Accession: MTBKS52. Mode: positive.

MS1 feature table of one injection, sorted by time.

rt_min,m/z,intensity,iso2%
14.38,140.996,3.6e1,-
14.38,244.879,1.1e1,-
14.39,101.009,1.1e1,-
14.39,399.300,9.1e0,-
14.39,512.509,7.1e0,-
14.39,335.278,7.1e0,-
14.40,145.952,2.9e1,-
14.40,487.351,1.7e1,-
14.40,594.573,1.2e1,-
14.40,443.320,1.1e1,-
14.41,141.983,4.2e1,-
14.41,182.961,3.6e1,-
14.41,142.990,2.1e1,-
14.41,620.586,1.1e1,-
14.42,466.249,2.8e1,-
14.42,424.359,1.2e1,-
14.42,578.555,9.1e0,-
14.43,186.975,3.5e1,-
14.43,467.413,1.1e1,-
14.43,554.440,7.1e0,-
14.43,113.964,1.5e1,-
14.43,385.272,1.0e1,-
14.43,483.407,6.9e0,-
14.44,538.513,1.3e1,-
14.45,311.252,4.4e1,-
14.45,520.474,9.1e0,-
14.47,100.010,2.2e1,-
14.47,422.373,1.8e1,-
14.48,182.958,3.0e1,-
14.48,100.954,1.1e1,-
14.48,715.166,6.1e0,-
14.48,579.560,6.1e0,-
14.49,448.247,4.7e1,-
14.49,115.962,2.5e1,-
14.49,604.561,1.1e1,-
14.50,594.594,1.2e1,-
14.50,506.474,1.2e1,-
14.50,364.344,1.2e1,-
14.50,137.961,9.1e0,-
14.50,542.183,7.1e0,-
14.51,312.250,1.4e1,-
14.51,496.416,1.3e1,-
14.51,182.191,1.2e1,-
14.51,244.878,1.0e1,-
14.52,466.255,4.9e1,-
14.52,480.425,1.1e1,-
14.52,117.953,1.0e1,-
14.53,243.880,5.0e1,-
14.53,138.970,1.0e1,-
14.53,149.024,8.4e0,-
14.54,145.956,2.6e1,-
14.54,113.961,1.3e1,-
14.54,481.443,1.2e1,-
14.54,606.578,9.1e0,-
14.54,644.585,8.1e0,-
14.54,100.014,1.8e1,-
14.54,291.598,7.1e0,-
14.55,424.348,1.1e1,-
14.55,336.307,1.1e1,-
14.55,291.887,7.1e0,-
14.56,141.957,2.1e1,-
14.56,270.588,1.8e1,-
14.56,154.964,7.1e0,-
14.57,223.986,2.3e1,-
14.57,165.990,1.7e1,-
14.57,114.014,1.3e1,-
14.57,526.513,1.3e1,-
14.58,271.091,2.6e1,-
14.58,490.437,8.1e0,-
14.58,269.098,7.1e0,-
14.58,125.962,6.1e0,-
14.59,506.238,2.3e1,-
14.60,110.015,2.1e1,-
14.60,578.180,1.2e1,-
14.60,429.304,1.0e1,-
14.61,541.173,4.0e1,-
14.61,144.985,1.6e1,-
14.61,662.654,1.3e1,-
14.61,618.589,1.0e1,-
14.62,636.606,1.3e1,-
14.62,620.583,1.1e1,-
14.62,156.990,1.0e1,-
14.62,456.455,8.1e0,-
14.62,112.084,7.1e0,-
14.63,186.979,4.4e1,-
14.63,483.267,3.2e1,-
14.63,312.259,2.5e1,-
14.63,965.522,1.5e1,-
14.63,247.882,8.1e0,-
14.64,506.243,3.0e1,-
14.64,540.190,3.0e1,-
14.64,566.561,1.7e1,-
14.64,580.575,1.4e1,-
14.65,542.174,1.9e1,-
14.65,494.468,1.9e1,-
14.65,182.182,1.3e1,-
14.66,602.557,1.3e1,-
14.66,578.166,1.3e1,-
14.67,483.259,4.2e1,-
14.67,540.534,1.3e1,-
14.67,502.221,9.1e0,-
14.67,295.891,7.1e0,-
14.68,664.647,1.2e1,-
14.68,244.879,1.1e1,-
14.68,401.279,7.1e0,-
14.69,256.261,4.5e1,-
14.69,715.175,9.1e0,-
14.70,639.121,3.7e1,-
14.70,594.581,1.7e1,-
14.70,520.471,1.6e1,-
14.70,271.594,1.1e1,-
14.71,313.266,4.3e1,-
14.71,101.070,3.1e1,-
14.71,492.441,1.6e1,-
14.71,480.445,1.5e1,-
14.71,541.187,5.5e1,-
14.71,638.292,3.3e1,-
14.71,1021.424,1.2e1,-
14.71,313.899,1.0e1,-
14.72,570.449,1.2e1,-
14.72,422.363,9.5e0,-
14.73,271.090,4.1e1,-
14.73,578.190,1.7e1,-
14.73,594.591,1.5e1,-
14.73,574.513,1.4e1,-
14.73,636.617,1.4e1,-
14.73,165.987,1.4e1,-
14.73,547.497,9.5e0,-
14.73,987.515,9.2e0,-
14.74,182.963,3.1e1,-
14.74,312.258,2.8e1,-
14.74,592.572,1.8e1,-
14.74,658.607,7.1e0,-
14.75,290.606,2.3e1,-
14.75,578.175,1.7e1,-
14.75,138.974,1.2e1,-
14.75,624.632,1.0e1,-
14.75,149.021,9.1e0,-
14.75,285.915,9.1e0,-
14.76,650.633,1.2e1,-
14.76,450.311,1.1e1,-
14.76,269.096,9.2e0,-
14.76,113.014,3.8e1,-
14.77,483.253,3.2e1,-
14.77,101.968,7.1e0,-
14.78,241.888,1.3e1,-
14.78,1021.450,1.0e1,-
14.78,633.617,7.1e0,-
14.79,560.512,1.5e1,-
14.80,223.986,2.4e1,-
14.80,518.446,1.6e1,-
14.80,544.478,1.3e1,-
14.80,516.441,1.3e1,-
14.80,100.961,1.1e1,-
14.81,576.535,1.8e1,-
14.81,687.118,1.4e1,-
14.81,244.878,1.4e1,-
14.82,540.424,1.4e1,-
14.82,140.993,5.1e1,-
14.82,542.180,3.0e1,-
14.82,564.547,2.2e1,-
14.82,144.981,2.1e1,-
14.82,534.482,1.5e1,-
14.82,746.554,1.0e1,-
14.82,539.677,6.1e0,-
14.83,145.954,2.9e1,-
14.83,467.267,2.8e1,-
14.83,508.473,2.0e1,-
14.83,685.112,1.8e1,-
14.83,542.551,1.2e1,-
14.83,188.982,8.1e0,-
14.83,140.955,7.7e0,-
14.84,483.266,2.7e1,-
14.84,271.591,1.2e1,-
14.84,665.640,1.1e1,-
14.85,165.987,1.8e1,-
14.86,291.605,1.2e1,-
14.87,302.976,3.4e1,-
14.87,482.455,1.8e1,-
14.87,270.597,1.6e1,-
14.87,100.954,1.6e1,-
14.87,650.620,1.3e1,-
14.87,551.521,1.0e1,-
14.87,245.879,3.5e1,-
14.87,223.984,2.5e1,-
14.87,554.542,1.7e1,-
14.87,707.091,8.1e0,-
14.88,664.646,1.1e1,-
14.88,567.554,9.1e0,-
14.89,639.118,2.5e1,-
14.89,101.009,1.3e1,-
14.89,364.343,1.0e1,-
14.89,570.448,1.0e1,-
14.89,589.515,9.5e0,-
14.90,548.509,2.6e1,-
14.90,536.504,2.5e1,-
14.90,648.622,2.3e1,-
14.90,550.528,2.2e1,-
14.90,496.469,2.0e1,-
14.90,110.016,2.0e1,-
14.90,606.567,1.6e1,-
14.90,614.560,1.3e1,-
14.91,534.493,2.1e1,-
14.91,632.608,1.7e1,-
14.91,291.613,1.6e1,-
14.91,646.611,1.5e1,-
14.91,600.538,1.5e1,-
14.91,596.589,1.4e1,-
14.91,472.483,8.1e0,-
14.91,271.596,7.1e0,-
14.91,611.625,7.1e0,-
14.92,520.478,2.1e1,-
14.93,466.258,4.2e1,-
14.93,506.242,2.3e1,-
14.93,113.961,1.3e1,-
14.93,630.592,1.8e1,-
14.93,509.473,1.5e1,-
14.93,686.495,1.2e1,-
14.93,131.528,7.1e0,-
14.94,522.499,2.6e1,-
14.94,165.989,2.5e1,-
14.94,223.988,2.5e1,-
14.94,485.276,2.1e1,-
14.94,593.570,1.5e1,-
14.94,560.506,1.4e1,-
14.95,241.882,1.9e1,-
14.95,338.332,1.9e1,-
14.96,270.093,3.4e1,-
14.96,449.251,2.3e1,-
14.96,540.533,1.8e1,-
14.96,137.965,1.1e1,-
14.96,128.951,7.1e0,-
14.97,675.638,7.3e0,-
14.98,564.538,2.1e1,-
14.98,480.434,1.9e1,-
14.98,146.984,1.8e1,-
14.98,424.350,1.4e1,-
14.98,304.968,1.3e1,-
14.98,103.952,1.1e1,-
14.98,753.466,8.1e0,-
14.98,578.563,2.5e1,-
14.98,637.616,1.5e1,-
14.98,656.606,9.1e0,-
14.98,486.488,7.1e0,-
14.99,604.561,2.7e1,-
14.99,580.558,2.3e1,-
14.99,552.535,2.3e1,-
14.99,635.616,1.5e1,-
15.00,117.960,2.7e1,-
15.00,618.589,2.5e1,-
15.00,536.501,2.2e1,-
15.00,182.185,1.7e1,-
15.00,641.108,1.6e1,-
15.00,680.682,1.1e1,-
15.00,704.713,8.5e0,-
15.01,508.472,2.8e1,-
15.01,574.509,1.6e1,-
15.01,651.619,1.1e1,-
15.02,302.976,2.6e1,-
15.02,354.330,1.1e1,-
15.02,527.540,1.1e1,-
15.02,715.176,9.1e0,-
15.03,548.503,2.6e1,-
15.03,522.486,2.2e1,-
15.03,113.961,2.0e1,-
15.03,607.582,1.4e1,-
15.03,497.481,1.1e1,-
15.03,577.544,1.0e1,-
15.03,516.439,1.0e1,-
15.03,239.230,8.1e0,-
15.04,156.990,2.4e1,-
15.04,562.519,2.3e1,-
15.04,241.886,1.9e1,-
15.04,167.987,1.7e1,-
15.04,636.632,1.7e1,-
15.04,687.123,1.3e1,-
15.04,125.969,1.3e1,-
15.04,453.782,3.3e1,-
15.04,570.554,2.4e1,-
15.04,506.458,2.2e1,-
15.04,698.664,8.1e0,-
15.05,580.570,3.3e1,-
15.05,552.547,2.6e1,-
15.05,110.017,2.1e1,-
15.05,551.521,1.4e1,-
15.06,608.596,3.0e1,-
15.06,677.616,1.2e1,-
15.06,468.266,9.1e0,-
15.07,270.086,1.6e1,-
15.07,549.510,1.5e1,-
15.07,637.300,1.1e1,-
15.08,284.905,4.4e1,-
15.08,508.466,2.5e1,-
15.08,596.602,2.3e1,-
15.08,650.630,2.2e1,-
15.08,494.805,1.8e1,-
15.08,589.541,1.1e1,-
15.08,523.225,1.0e1,-
15.09,561.513,1.3e1,-
15.09,483.447,1.3e1,-
15.09,142.990,4.3e1,-
15.09,114.015,2.7e1,-
15.09,512.502,2.5e1,-
15.09,574.521,2.4e1,-
15.09,256.913,2.2e1,-
15.09,482.459,2.1e1,-
15.09,730.696,7.3e0,-
15.10,564.542,3.1e1,-
15.10,590.548,2.5e1,-
15.10,648.613,2.2e1,-
15.10,244.878,2.1e1,-
15.10,560.497,2.0e1,-
15.10,579.540,1.8e1,-
15.10,662.621,1.7e1,-
15.10,466.251,1.7e1,-
15.10,137.964,1.6e1,-
15.10,466.430,1.4e1,-
15.10,528.536,1.1e1,-
15.10,124.959,1.0e1,-
15.11,103.959,1.6e1,-
15.11,109.516,8.1e0,-
15.12,144.979,4.8e1,-
15.12,495.471,1.3e1,-
15.13,138.978,3.2e1,-
15.13,510.489,2.8e1,-
15.13,449.266,2.4e1,-
15.13,633.597,1.7e1,-
15.13,680.676,1.1e1,-
15.13,712.650,1.1e1,-
15.14,467.271,4.1e1,-
15.14,538.526,3.0e1,-
15.14,498.478,2.2e1,-
15.14,117.956,2.0e1,-
15.15,113.962,1.8e1,-
15.15,102.506,1.4e1,-
15.15,165.991,5.6e1,-
15.15,540.536,2.6e1,-
15.15,149.016,8.8e0,-
15.16,636.628,3.3e1,-
15.16,534.483,2.8e1,-
15.16,715.181,2.0e1,-
15.16,553.548,1.6e1,-
15.16,647.604,1.5e1,-
15.16,664.659,1.5e1,-
15.16,603.561,1.2e1,-
15.16,713.655,8.2e0,-
15.17,101.009,4.0e1,-
15.17,580.555,3.5e1,-
15.17,566.549,3.0e1,-
15.17,256.908,2.2e1,-
15.17,105.952,9.4e0,-
15.18,144.981,5.4e1,-
15.18,284.905,4.3e1,-
15.18,536.506,3.3e1,-
15.18,522.497,3.2e1,-
15.18,508.267,3.2e1,-
15.18,562.531,2.8e1,-
15.18,605.568,1.9e1,-
15.18,535.490,1.8e1,-
15.19,550.514,3.4e1,-
15.19,581.558,2.4e1,-
15.19,114.011,2.2e1,-
15.19,101.965,2.0e1,-
15.19,633.582,1.6e1,-
15.19,547.480,1.4e1,-
15.19,556.574,1.4e1,-
15.19,451.782,9.8e0,-
15.20,453.776,3.9e1,-
15.20,632.599,2.8e1,-
15.20,480.441,1.9e1,-
15.20,617.572,1.5e1,-
15.20,684.157,1.1e1,-
15.20,245.875,3.6e1,-
15.20,167.982,1.9e1,-
15.21,604.558,2.6e1,-
15.21,146.978,2.6e1,-
15.21,674.635,1.9e1,-
15.21,687.120,1.3e1,-
15.21,726.659,1.2e1,-
15.21,457.331,1.1e1,-
15.22,186.979,5.3e1,-
15.22,540.531,3.0e1,-
15.22,596.595,2.7e1,-
15.22,508.473,2.4e1,-
15.22,447.237,1.9e1,-
15.22,113.519,1.6e1,-
15.22,158.968,1.3e1,-
15.22,239.231,9.1e0,-
15.22,538.189,7.1e0,-
15.23,608.594,3.6e1,-
15.23,590.554,2.9e1,-
15.23,138.973,2.7e1,-
15.23,539.515,2.0e1,-
15.23,510.371,1.3e1,-
15.23,515.339,9.9e0,-
15.23,490.434,9.1e0,-
15.24,534.493,3.3e1,-
15.24,117.959,3.0e1,-
15.24,511.501,2.2e1,-
15.24,182.187,1.9e1,-
